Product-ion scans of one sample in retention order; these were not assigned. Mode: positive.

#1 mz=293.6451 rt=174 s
145.018, 0.21
161.062, 0.22
163.026, 0.19
174.072, 0.13
183.079, 0.15
189.043, 0.20
196.087, 0.23
205.091, 0.12
207.054, 0.29
218.097, 0.18
225.062, 0.11
227.106, 0.15
233.069, 0.64
240.110, 0.11
249.116, 0.36
251.080, 0.48
271.131, 1.00
277.096, 0.53

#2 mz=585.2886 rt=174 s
525.288, 0.16
526.291, 0.04
527.294, 0.01
583.293, 1.00
585.291, 0.21

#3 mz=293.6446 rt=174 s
139.050, 0.11
145.015, 0.23
161.064, 0.23
163.026, 0.21
174.073, 0.14
183.076, 0.21
189.044, 0.39
196.085, 0.22
205.089, 0.24
207.054, 0.29
218.098, 0.27
227.102, 0.28
233.068, 0.54
240.111, 0.15
249.116, 0.31
251.080, 0.36
271.130, 1.00
277.095, 0.46

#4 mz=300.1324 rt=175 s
145.016, 0.05
146.041, 0.08
159.048, 0.06
163.027, 0.04
168.055, 0.12
174.074, 0.04
181.062, 0.07
183.079, 0.06
189.044, 0.05
196.086, 0.04
203.071, 0.04
205.091, 0.04
207.054, 0.05
227.103, 0.08
233.069, 0.04
249.120, 0.08
251.081, 0.04
300.134, 1.00

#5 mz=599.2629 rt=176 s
481.260, 0.06
482.265, 0.02
539.267, 0.18
540.271, 0.05
541.268, 0.01
597.273, 1.00
599.266, 0.36

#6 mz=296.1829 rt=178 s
80.054, 0.14
87.044, 0.03
89.058, 1.00
90.062, 0.04
102.067, 0.23
107.068, 0.02
111.073, 0.06
117.090, 0.02
124.080, 0.25
133.085, 0.80
134.089, 0.05
146.095, 0.08
155.099, 0.17
177.112, 0.29
178.117, 0.02
195.122, 0.02
199.124, 0.04
221.138, 0.06

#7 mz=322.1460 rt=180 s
146.042, 0.08
159.048, 0.07
168.053, 0.13
181.063, 0.09
183.077, 0.04
189.041, 0.03
196.086, 0.03
203.075, 0.06
205.089, 0.06
207.054, 0.05
218.098, 0.03
225.089, 0.06
227.103, 0.04
233.067, 0.04
249.119, 0.03
251.078, 0.03
271.130, 0.05
322.146, 1.00

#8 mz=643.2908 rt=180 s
189.042, 0.01
207.052, 0.02
233.071, 0.03
249.070, 0.01
251.078, 0.02
277.097, 0.02
292.114, 0.01
321.124, 0.01
497.229, 0.01
512.218, 0.01
525.288, 0.01
583.295, 0.02
584.297, 0.01
585.276, 0.01
600.288, 0.01
640.320, 0.02
641.298, 0.04
643.292, 1.00

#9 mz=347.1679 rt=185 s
89.058, 0.04
103.040, 0.01
129.056, 0.01
133.087, 0.01
138.030, 0.01
160.046, 0.01
168.053, 0.02
226.089, 0.01
227.109, 0.01
251.081, 0.01
295.192, 0.01
323.147, 0.01
344.143, 0.01
344.668, 0.01
345.160, 0.05
345.217, 0.01
345.662, 0.02
347.169, 1.00

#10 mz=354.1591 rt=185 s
89.058, 0.10
103.035, 0.08
133.083, 0.09
136.074, 0.03
138.089, 0.03
140.033, 0.07
145.017, 0.04
148.078, 0.06
166.085, 0.09
177.112, 0.06
231.146, 0.04
233.069, 0.03
251.078, 0.03
273.163, 0.06
274.162, 0.04
291.167, 0.20
292.174, 0.04
354.158, 1.00

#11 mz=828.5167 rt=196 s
87.043, 0.03
89.059, 0.34
131.069, 0.05
133.084, 0.24
134.094, 0.02
147.118, 0.03
161.096, 0.03
175.093, 0.04
177.111, 0.13
193.118, 0.02
221.137, 0.04
279.171, 0.03
418.244, 0.03
483.275, 0.02
811.481, 0.08
812.487, 0.12
825.401, 0.03
828.519, 1.00

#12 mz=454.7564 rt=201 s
87.045, 0.21
89.060, 1.00
103.037, 0.80
133.086, 0.86
147.063, 0.23
151.066, 0.27
166.090, 0.21
175.095, 0.20
188.104, 0.17
217.105, 0.20
225.091, 0.17
235.121, 0.16
254.140, 0.22
261.132, 0.18
446.247, 0.43
446.731, 0.16
451.743, 0.17
453.178, 0.71

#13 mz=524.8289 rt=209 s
87.045, 0.15
89.058, 0.55
102.063, 0.08
133.085, 1.00
155.098, 0.07
166.088, 0.22
177.113, 0.43
188.102, 0.12
199.127, 0.11
210.118, 0.09
221.136, 0.27
232.131, 0.09
243.153, 0.09
254.144, 0.09
309.191, 0.07
516.319, 0.10
523.272, 0.59
524.829, 0.10

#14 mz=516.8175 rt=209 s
80.056, 0.20
87.043, 0.23
89.059, 0.72
102.067, 0.10
124.078, 0.12
131.068, 0.08
133.085, 1.00
134.088, 0.11
155.099, 0.49
177.112, 0.60
193.049, 0.16
199.125, 0.24
219.117, 0.07
221.140, 0.29
243.152, 0.12
265.169, 0.11
309.182, 0.08
503.306, 0.08

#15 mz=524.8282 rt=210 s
87.041, 0.13
89.059, 0.89
103.040, 0.23
117.090, 0.12
124.082, 0.19
133.084, 0.78
144.077, 0.15
155.097, 0.21
177.113, 0.50
178.116, 0.11
188.103, 0.14
199.126, 0.24
221.118, 0.12
221.139, 0.18
265.158, 0.27
283.177, 0.16
494.268, 0.14
523.265, 1.00

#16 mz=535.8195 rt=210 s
87.043, 0.25
89.058, 1.00
103.038, 0.36
133.083, 0.99
144.077, 0.49
166.092, 0.25
177.112, 0.79
188.105, 0.52
193.050, 0.46
217.109, 0.29
232.132, 0.27
254.138, 0.30
276.153, 0.21
517.313, 0.20
519.244, 0.29
527.305, 0.63
527.814, 0.53
535.821, 0.93

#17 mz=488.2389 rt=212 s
126.089, 0.05
138.055, 0.04
180.104, 0.05
199.122, 0.04
213.102, 0.05
267.116, 0.05
273.122, 0.05
281.126, 0.04
317.146, 0.04
327.137, 0.04
345.145, 1.00
346.150, 0.21
347.153, 0.04
349.136, 0.04
410.209, 0.05
470.231, 0.05
486.217, 0.05
488.241, 0.63

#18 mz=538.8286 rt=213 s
87.042, 0.23
89.057, 0.34
102.066, 0.21
126.092, 0.15
133.084, 1.00
146.094, 0.14
155.097, 0.20
177.115, 0.67
178.116, 0.10
199.124, 0.15
207.118, 0.10
217.107, 0.12
221.134, 0.11
239.118, 0.10
261.128, 0.09
265.154, 0.09
537.238, 0.11
537.296, 0.11

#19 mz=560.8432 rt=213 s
87.042, 0.12
89.059, 0.72
102.067, 0.14
103.037, 0.06
124.079, 0.21
133.084, 1.00
134.087, 0.08
155.101, 0.17
168.110, 0.06
175.097, 0.08
177.111, 0.42
193.048, 0.12
199.127, 0.22
221.138, 0.25
225.085, 0.06
243.151, 0.19
265.159, 0.06
557.835, 0.07

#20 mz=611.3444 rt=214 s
126.088, 0.12
152.070, 0.08
180.102, 0.10
269.129, 0.11
285.163, 0.13
291.168, 0.08
301.155, 0.11
303.165, 0.12
318.181, 0.74
319.182, 0.16
343.162, 0.19
344.172, 0.45
468.251, 1.00
469.254, 0.27
593.334, 0.40
594.339, 0.24
609.324, 0.13
611.346, 0.76

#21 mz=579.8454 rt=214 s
89.060, 0.87
103.038, 0.44
133.086, 1.00
144.075, 0.37
146.089, 0.29
173.081, 0.27
177.112, 0.50
193.049, 0.49
195.091, 0.24
221.139, 0.27
254.138, 0.31
571.271, 0.30
571.335, 0.44
571.837, 0.28
577.375, 0.23
578.307, 0.27
578.344, 0.22
579.840, 0.68

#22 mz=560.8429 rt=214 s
80.053, 0.09
87.042, 0.22
89.058, 1.00
102.066, 0.09
103.039, 0.15
103.072, 0.10
126.090, 0.10
131.070, 0.11
133.087, 0.77
147.063, 0.21
177.110, 0.35
191.089, 0.12
193.050, 0.20
199.123, 0.12
221.137, 0.37
243.152, 0.25
397.066, 0.08
559.320, 0.09

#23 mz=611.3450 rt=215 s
180.099, 0.28
285.156, 0.17
301.153, 0.18
302.159, 0.10
303.174, 0.08
318.180, 0.64
319.184, 0.24
329.149, 0.08
343.165, 0.38
344.173, 0.60
345.177, 0.12
466.219, 0.08
468.248, 0.94
469.250, 0.32
591.318, 0.12
593.335, 0.64
594.331, 0.30
611.347, 1.00

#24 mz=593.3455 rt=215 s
89.058, 0.86
133.085, 1.00
144.075, 0.26
166.091, 0.24
175.095, 0.14
177.112, 0.43
188.103, 0.21
193.049, 0.14
210.118, 0.38
221.136, 0.25
232.130, 0.33
254.141, 0.25
265.164, 0.14
589.808, 0.28
590.314, 0.15
590.863, 0.13
591.303, 0.21
591.358, 0.10

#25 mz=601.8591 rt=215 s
89.058, 0.41
124.081, 0.15
133.083, 0.72
175.092, 0.14
177.111, 0.32
188.099, 0.17
581.293, 0.15
582.302, 0.15
590.873, 0.24
591.368, 0.17
593.344, 0.43
593.853, 0.58
598.329, 0.18
598.833, 0.17
599.227, 0.46
599.370, 0.16
600.245, 0.29
601.853, 1.00

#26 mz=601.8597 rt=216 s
89.059, 0.63
117.089, 0.22
131.072, 0.28
133.086, 0.74
144.082, 0.23
177.107, 0.73
180.099, 0.27
188.101, 0.22
232.129, 0.31
243.151, 0.36
590.874, 0.56
593.346, 0.60
593.851, 0.35
599.229, 0.89
599.378, 0.24
599.888, 0.25
600.240, 0.37
601.853, 1.00

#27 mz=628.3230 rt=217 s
196.097, 0.11
298.147, 0.06
303.173, 0.06
320.147, 0.08
342.135, 0.06
360.144, 0.10
378.155, 0.07
425.204, 0.07
467.217, 0.11
468.225, 0.07
485.229, 0.18
503.236, 0.32
504.239, 0.08
608.337, 0.06
610.310, 0.15
625.380, 0.10
626.353, 0.71
628.324, 1.00

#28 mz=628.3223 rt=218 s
196.096, 0.09
260.125, 0.08
303.169, 0.09
308.201, 0.06
360.145, 0.11
449.208, 0.07
467.224, 0.15
485.224, 0.18
503.239, 0.29
504.238, 0.08
608.346, 0.11
610.311, 0.08
611.316, 0.07
624.878, 0.06
625.375, 0.10
626.290, 0.07
626.352, 0.94
628.325, 1.00

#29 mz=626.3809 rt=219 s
87.043, 0.06
89.059, 0.24
133.084, 0.29
155.100, 0.07
177.112, 0.19
180.102, 0.10
199.127, 0.09
221.139, 0.08
243.154, 0.14
265.166, 0.06
499.291, 0.06
503.235, 0.06
608.341, 0.07
622.028, 0.10
623.032, 1.00
623.869, 0.09
624.033, 0.35
624.372, 0.20

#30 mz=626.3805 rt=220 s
89.058, 0.16
133.085, 0.16
177.115, 0.08
180.103, 0.13
221.138, 0.07
243.151, 0.09
245.934, 0.07
274.934, 0.06
301.153, 0.08
331.949, 0.08
483.259, 0.07
499.288, 0.10
541.011, 0.14
559.020, 0.06
609.353, 0.07
623.033, 1.00
624.035, 0.28
624.371, 0.17

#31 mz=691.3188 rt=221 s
126.092, 0.20
174.091, 0.24
192.101, 0.81
245.125, 0.17
312.168, 0.18
319.129, 0.40
445.163, 0.49
463.172, 0.77
481.176, 0.19
519.253, 0.22
555.285, 0.37
577.273, 0.19
595.285, 0.26
619.276, 0.19
620.283, 0.22
655.284, 0.40
673.304, 0.21
691.319, 1.00

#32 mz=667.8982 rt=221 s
133.084, 0.51
144.077, 0.26
166.088, 0.34
177.111, 0.38
193.050, 0.48
254.140, 0.20
285.158, 0.19
424.883, 0.17
468.252, 0.54
593.336, 0.64
594.338, 0.31
611.362, 0.16
650.295, 0.19
656.903, 0.29
657.411, 0.40
659.382, 0.20
665.366, 0.32
667.900, 1.00

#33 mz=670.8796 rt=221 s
89.058, 0.14
133.085, 0.31
144.076, 0.24
177.114, 0.16
193.046, 0.10
207.114, 0.23
221.141, 0.09
468.246, 0.12
469.251, 0.15
532.230, 0.17
593.333, 0.27
594.330, 0.09
667.368, 0.13
667.887, 0.40
668.315, 0.39
668.378, 0.27
668.899, 0.23
670.874, 1.00

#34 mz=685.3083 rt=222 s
89.057, 0.21
103.039, 0.15
133.086, 0.43
177.112, 0.22
193.044, 0.17
271.105, 0.15
275.170, 0.15
303.170, 0.14
345.145, 0.29
346.126, 0.16
373.133, 0.20
473.149, 0.28
560.221, 0.99
561.223, 0.33
562.236, 0.19
666.370, 0.18
667.367, 0.15
685.310, 1.00

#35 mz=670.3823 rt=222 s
89.059, 0.77
133.083, 0.91
161.102, 0.21
177.112, 0.39
180.098, 0.32
190.119, 0.21
199.125, 0.67
221.141, 0.37
243.151, 0.39
468.254, 0.44
533.230, 0.26
651.309, 0.38
655.289, 0.32
659.389, 0.28
667.900, 0.55
668.305, 0.32
668.391, 0.48
670.379, 1.00

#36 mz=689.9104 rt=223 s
89.059, 0.49
133.085, 0.68
177.111, 0.41
192.103, 0.41
201.100, 0.33
301.121, 0.38
319.129, 0.49
427.151, 0.34
445.164, 1.00
463.175, 0.83
464.172, 0.34
561.243, 0.46
637.286, 0.32
655.297, 0.41
687.302, 0.49
687.445, 0.59
688.380, 0.33
689.915, 0.92

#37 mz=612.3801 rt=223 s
120.081, 0.03
121.089, 0.03
162.090, 0.04
180.102, 1.00
181.101, 0.19
182.108, 0.03
183.111, 0.03
303.174, 0.05
305.184, 0.07
306.189, 0.04
307.190, 0.03
308.197, 0.11
318.184, 0.20
344.170, 0.03
468.237, 0.03
593.335, 0.05
610.343, 0.07
612.372, 0.28

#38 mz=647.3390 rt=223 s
288.122, 0.06
298.146, 0.11
320.151, 0.13
360.144, 0.21
378.154, 0.17
425.207, 0.09
467.224, 0.22
485.230, 0.29
486.230, 0.07
503.237, 0.48
504.241, 0.12
609.338, 0.07
610.320, 0.07
627.333, 0.06
628.324, 1.00
629.327, 0.34
630.332, 0.07
647.342, 0.06

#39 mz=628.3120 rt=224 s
180.100, 0.14
281.225, 0.25
291.169, 0.13
299.234, 0.10
378.157, 0.13
397.208, 0.21
469.256, 0.10
488.340, 0.35
489.342, 0.13
503.239, 0.25
548.359, 0.21
549.357, 0.13
568.296, 0.13
608.346, 0.43
609.339, 0.29
625.031, 0.10
626.358, 0.34
628.314, 1.00

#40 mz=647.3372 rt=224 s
298.142, 0.09
314.137, 0.07
320.147, 0.17
342.134, 0.07
360.144, 0.28
378.157, 0.16
425.206, 0.09
467.216, 0.21
468.221, 0.08
485.229, 0.37
503.238, 0.56
504.244, 0.13
592.299, 0.07
610.317, 0.19
627.340, 0.08
628.322, 1.00
629.329, 0.47
630.330, 0.08

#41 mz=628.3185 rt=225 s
133.087, 0.11
287.138, 0.11
291.168, 0.14
320.151, 0.15
360.144, 0.22
378.155, 0.09
467.214, 0.16
468.251, 0.13
485.228, 0.14
486.229, 0.13
502.262, 0.10
503.240, 0.34
608.338, 0.15
609.334, 0.13
610.315, 0.15
611.340, 0.09
626.351, 0.30
628.322, 1.00

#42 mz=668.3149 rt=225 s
87.045, 0.23
89.058, 0.30
177.097, 0.20
180.100, 0.24
193.121, 0.17
302.147, 0.19
360.144, 0.18
395.208, 0.16
503.246, 0.17
513.218, 0.49
532.279, 0.25
650.211, 0.18
650.311, 0.93
651.320, 0.39
653.292, 0.16
665.301, 0.21
666.319, 0.18
668.315, 1.00

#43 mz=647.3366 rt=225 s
298.145, 0.09
320.148, 0.17
360.144, 0.18
378.155, 0.13
466.236, 0.08
467.215, 0.16
485.228, 0.26
486.229, 0.08
503.240, 0.46
504.243, 0.12
609.330, 0.12
610.315, 0.15
627.339, 0.16
628.322, 1.00
629.330, 0.37
630.327, 0.11
644.333, 0.07
645.339, 0.07

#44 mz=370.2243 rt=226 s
83.083, 0.34
84.079, 0.10
86.095, 0.27
124.073, 0.11
126.092, 0.54
147.929, 0.10
150.089, 0.12
151.091, 0.13
168.104, 0.17
210.110, 0.10
226.138, 0.10
275.171, 0.11
345.148, 0.10
348.228, 0.86
348.728, 0.42
355.199, 0.10
361.703, 0.14
370.224, 1.00

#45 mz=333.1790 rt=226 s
126.093, 0.10
146.062, 0.10
162.089, 0.12
211.081, 0.10
218.141, 0.11
240.127, 0.09
243.150, 0.24
245.128, 0.18
256.154, 0.10
257.167, 0.62
260.148, 0.15
283.148, 0.09
286.139, 0.18
287.136, 0.09
301.155, 0.24
302.160, 0.11
331.211, 0.10
333.183, 1.00

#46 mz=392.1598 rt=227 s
130.064, 0.05
137.059, 0.15
169.074, 0.22
197.072, 0.14
198.073, 0.06
204.083, 0.05
222.092, 0.06
234.093, 0.07
240.115, 0.11
248.105, 0.17
250.087, 0.06
256.107, 0.15
264.104, 0.11
265.111, 0.07
266.115, 0.07
268.108, 1.00
269.113, 0.14
304.094, 0.09

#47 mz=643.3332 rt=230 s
83.084, 0.17
126.090, 0.14
180.105, 0.31
181.098, 0.19
303.170, 1.00
304.171, 0.17
324.187, 0.18
329.147, 0.12
357.140, 0.13
365.172, 0.19
434.198, 0.14
484.244, 0.12
500.240, 0.36
501.246, 0.22
518.272, 0.15
625.334, 0.12
627.336, 0.12
643.333, 0.80

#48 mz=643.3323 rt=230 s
126.092, 0.08
181.096, 0.26
196.095, 0.08
303.170, 0.85
304.170, 0.21
324.194, 0.14
347.161, 0.22
357.137, 0.15
365.170, 0.20
375.145, 0.11
400.231, 0.09
433.203, 0.25
482.225, 0.12
500.241, 0.44
518.252, 0.42
607.313, 0.09
641.330, 0.08
643.335, 1.00

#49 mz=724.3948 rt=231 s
167.084, 0.10
180.097, 0.18
275.180, 0.11
298.032, 0.09
310.093, 0.09
330.190, 0.09
343.166, 0.10
345.160, 0.09
345.188, 0.10
470.261, 0.08
482.272, 0.09
483.261, 0.13
557.493, 0.09
595.342, 0.17
620.632, 0.09
658.294, 0.09
680.403, 0.10
724.391, 1.00

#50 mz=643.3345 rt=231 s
89.059, 0.20
180.100, 0.26
181.099, 0.17
303.171, 0.75
304.170, 0.20
343.166, 0.15
347.160, 0.26
348.161, 0.14
365.170, 0.34
375.155, 0.23
433.196, 0.42
482.226, 0.17
500.236, 0.35
518.242, 0.19
625.335, 0.20
627.347, 0.20
640.374, 0.21
643.333, 1.00

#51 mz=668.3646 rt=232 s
126.089, 0.02
150.090, 0.11
168.101, 0.03
233.165, 0.03
275.175, 0.18
276.178, 0.03
277.157, 0.03
290.188, 0.02
293.183, 0.03
376.183, 0.02
400.185, 0.02
525.262, 0.02
543.276, 0.02
624.378, 0.05
625.380, 0.03
665.310, 0.03
666.347, 0.07
668.366, 1.00

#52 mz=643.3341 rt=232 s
126.091, 0.13
180.099, 0.45
181.098, 0.18
303.170, 1.00
304.177, 0.13
343.175, 0.17
373.171, 0.15
400.220, 0.17
433.198, 0.27
434.196, 0.23
482.222, 0.12
500.234, 0.36
518.254, 0.14
625.316, 0.15
627.323, 0.16
640.354, 0.19
640.867, 0.15
643.334, 0.91

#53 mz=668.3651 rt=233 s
126.089, 0.03
150.091, 0.11
194.083, 0.03
207.113, 0.02
233.167, 0.04
275.174, 0.14
276.181, 0.04
277.152, 0.04
290.184, 0.02
293.183, 0.06
345.183, 0.01
376.190, 0.01
470.266, 0.03
525.270, 0.03
624.376, 0.06
625.375, 0.02
666.355, 0.03
668.366, 1.00

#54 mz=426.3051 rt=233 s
86.093, 0.07
121.064, 0.12
133.085, 0.12
149.134, 0.08
162.143, 0.09
210.150, 0.08
211.149, 0.07
215.088, 0.08
217.099, 0.10
226.097, 0.07
255.071, 0.07
289.129, 0.06
361.698, 0.07
369.749, 0.07
378.208, 0.07
386.167, 0.06
408.288, 0.07
426.301, 1.00

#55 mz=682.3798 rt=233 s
150.090, 0.21
180.103, 0.09
228.090, 0.06
275.172, 0.27
343.159, 0.07
345.177, 0.08
455.192, 0.11
482.669, 0.07
521.275, 0.05
539.285, 0.06
547.279, 0.05
559.234, 0.05
620.767, 0.08
661.349, 0.09
664.374, 0.07
669.361, 0.07
680.352, 0.09
682.380, 1.00

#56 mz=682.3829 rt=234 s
81.033, 0.05
150.090, 0.15
151.096, 0.06
221.139, 0.05
233.123, 0.08
233.166, 0.05
275.176, 0.20
294.187, 0.05
345.184, 0.06
346.186, 0.07
455.184, 0.05
539.293, 0.05
540.292, 0.06
595.356, 0.07
637.237, 0.05
679.347, 0.05
680.362, 0.06
682.381, 1.00

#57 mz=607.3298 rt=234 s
126.090, 0.17
168.100, 0.65
180.102, 0.91
258.156, 0.16
301.156, 0.23
303.172, 0.34
341.170, 0.14
360.188, 0.16
425.254, 1.00
426.257, 0.19
467.263, 0.36
485.274, 0.31
486.268, 0.23
550.337, 0.38
551.344, 0.15
592.341, 0.34
593.339, 0.15
607.325, 0.98

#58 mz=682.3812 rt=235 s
89.056, 0.06
150.090, 0.14
233.168, 0.08
275.176, 0.28
299.135, 0.05
328.157, 0.08
345.179, 0.07
362.130, 0.05
390.200, 0.06
440.275, 0.06
470.247, 0.05
511.299, 0.06
595.341, 0.09
596.341, 0.05
638.400, 0.08
680.365, 0.07
680.400, 0.07
682.382, 1.00

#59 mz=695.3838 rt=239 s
89.064, 0.11
95.083, 0.11
217.116, 0.11
232.121, 0.12
307.174, 0.13
336.167, 0.15
387.244, 0.14
451.240, 0.11
518.242, 0.12
550.218, 0.15
554.665, 0.12
581.419, 0.11
620.281, 0.15
636.372, 0.14
649.409, 0.11
684.670, 0.12
693.322, 0.39
695.384, 1.00

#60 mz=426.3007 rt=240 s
107.085, 0.07
128.069, 0.06
145.101, 0.06
159.117, 0.05
161.130, 0.06
162.925, 0.05
164.994, 0.06
183.109, 0.06
193.137, 0.05
285.088, 0.06
298.102, 0.05
301.153, 0.09
303.086, 0.05
312.803, 0.06
352.700, 0.06
402.739, 0.05
409.277, 0.07
426.303, 1.00

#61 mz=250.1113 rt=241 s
87.097, 0.07
109.050, 0.06
124.975, 0.06
134.047, 0.18
149.939, 0.09
174.975, 0.06
182.049, 1.00
183.052, 0.06
194.046, 0.06
233.152, 0.04
235.149, 0.06
237.952, 0.07
238.948, 0.05
250.110, 0.70

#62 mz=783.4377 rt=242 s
79.052, 0.08
144.082, 0.07
180.096, 0.06
201.126, 0.05
205.101, 0.06
250.957, 0.05
263.154, 0.05
304.178, 0.07
370.139, 0.05
400.208, 0.05
411.244, 0.05
505.313, 0.05
515.212, 0.05
546.003, 0.05
646.318, 0.06
779.494, 0.13
781.511, 0.05
783.439, 1.00

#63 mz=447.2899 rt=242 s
121.063, 0.03
121.098, 0.03
128.070, 0.06
161.132, 0.03
180.098, 0.06
205.125, 0.03
269.187, 0.04
270.197, 0.04
271.204, 0.11
426.303, 0.14
427.303, 0.14
428.314, 1.00
429.320, 0.24
430.274, 0.03
430.332, 0.13
444.307, 0.05
445.310, 0.10
447.294, 0.65

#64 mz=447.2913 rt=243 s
128.069, 0.13
159.080, 0.03
161.095, 0.03
161.132, 0.11
269.190, 0.08
270.196, 0.05
271.206, 0.13
381.275, 0.05
426.300, 0.25
427.305, 0.27
428.314, 0.77
429.321, 0.29
430.328, 0.10
431.333, 0.06
444.312, 0.10
445.269, 0.04
445.309, 0.12
447.293, 1.00

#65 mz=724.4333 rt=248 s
81.034, 0.10
299.115, 0.11
308.179, 0.12
372.952, 0.12
383.129, 0.10
401.253, 0.15
417.198, 0.13
470.229, 0.11
471.206, 0.11
471.252, 0.19
611.358, 0.10
663.442, 0.12
682.349, 0.10
705.285, 0.10
714.636, 0.10
720.414, 0.15
722.411, 0.23
724.433, 1.00

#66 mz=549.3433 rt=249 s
103.078, 0.10
164.074, 0.12
200.102, 0.10
225.143, 0.09
271.143, 0.13
299.172, 0.39
300.182, 1.00
301.186, 0.32
321.239, 0.08
351.220, 0.08
365.175, 0.07
424.254, 0.09
425.246, 0.12
425.269, 0.16
426.258, 0.09
546.357, 0.09
547.328, 0.22
549.341, 0.69

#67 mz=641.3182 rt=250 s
89.058, 0.31
180.101, 0.20
199.130, 0.26
273.163, 0.25
301.157, 0.90
302.158, 0.22
328.142, 0.42
329.142, 0.19
345.141, 0.31
429.167, 1.00
430.171, 0.44
431.176, 0.20
516.236, 0.39
623.314, 0.20
638.391, 0.31
639.313, 0.46
639.387, 0.26
641.313, 0.84

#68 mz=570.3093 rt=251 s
147.118, 0.08
159.116, 0.05
161.131, 0.17
255.208, 0.06
273.219, 0.22
383.294, 0.14
384.298, 0.06
412.320, 0.23
413.320, 0.05
430.332, 0.53
431.330, 0.28
432.338, 0.05
472.345, 0.13
490.354, 1.00
491.355, 0.23
510.283, 0.13
568.318, 0.05
570.310, 0.84

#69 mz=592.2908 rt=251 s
126.087, 0.25
297.131, 0.18
299.138, 0.41
301.154, 0.15
318.145, 0.15
345.186, 0.13
346.191, 0.28
452.315, 0.16
464.228, 0.20
465.225, 0.30
466.236, 0.44
467.236, 0.26
468.250, 0.17
470.270, 0.17
512.338, 0.67
513.339, 0.37
589.298, 0.46
592.289, 1.00

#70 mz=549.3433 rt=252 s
166.083, 0.10
178.084, 0.06
197.102, 0.06
198.120, 0.07
206.129, 0.06
210.116, 0.07
239.146, 0.06
264.088, 0.07
299.178, 0.26
300.183, 0.61
301.194, 0.11
302.193, 0.11
323.152, 0.06
424.256, 0.13
425.275, 0.06
547.317, 0.11
547.366, 0.11
549.344, 1.00

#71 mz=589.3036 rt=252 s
89.058, 0.20
120.081, 0.32
224.131, 0.21
318.166, 0.17
333.179, 0.23
344.175, 0.17
346.192, 0.23
347.193, 0.35
390.173, 0.17
406.218, 0.19
407.219, 0.22
464.218, 0.63
465.222, 0.27
466.232, 0.88
512.337, 0.52
556.814, 0.18
572.336, 0.18
589.303, 1.00

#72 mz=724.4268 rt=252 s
150.090, 0.16
151.096, 0.29
168.101, 0.14
216.133, 0.10
275.175, 0.36
277.153, 0.15
318.181, 0.12
328.165, 0.10
345.176, 0.27
471.262, 0.13
496.081, 0.14
539.285, 0.11
554.679, 0.11
581.348, 0.12
596.348, 0.16
707.431, 0.11
722.426, 0.17
724.427, 1.00

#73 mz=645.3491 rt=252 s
89.059, 0.11
102.064, 0.06
180.100, 1.00
181.106, 0.21
206.114, 0.05
275.184, 0.06
305.187, 0.25
316.184, 0.05
345.178, 0.05
357.142, 0.05
430.166, 0.09
468.253, 0.05
503.256, 0.05
527.323, 0.05
627.340, 0.11
642.323, 0.07
643.347, 0.06
645.357, 0.38

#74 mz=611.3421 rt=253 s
126.090, 0.07
148.076, 0.07
150.090, 0.53
166.085, 0.12
168.102, 0.60
181.106, 0.07
233.165, 0.15
273.160, 0.08
275.174, 0.48
276.178, 0.08
291.175, 0.07
293.185, 1.00
294.190, 0.18
301.150, 0.07
466.229, 0.06
608.315, 0.10
609.340, 0.11
611.347, 0.53

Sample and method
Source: Homo sapiens
MS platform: maXis impact HD
Preparation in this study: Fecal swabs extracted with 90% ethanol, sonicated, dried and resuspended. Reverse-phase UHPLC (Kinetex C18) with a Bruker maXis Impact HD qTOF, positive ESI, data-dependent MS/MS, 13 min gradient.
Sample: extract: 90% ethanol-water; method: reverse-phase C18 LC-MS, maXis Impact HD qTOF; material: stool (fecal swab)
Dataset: American Gut Phase 1 - Metabolomics
Accession: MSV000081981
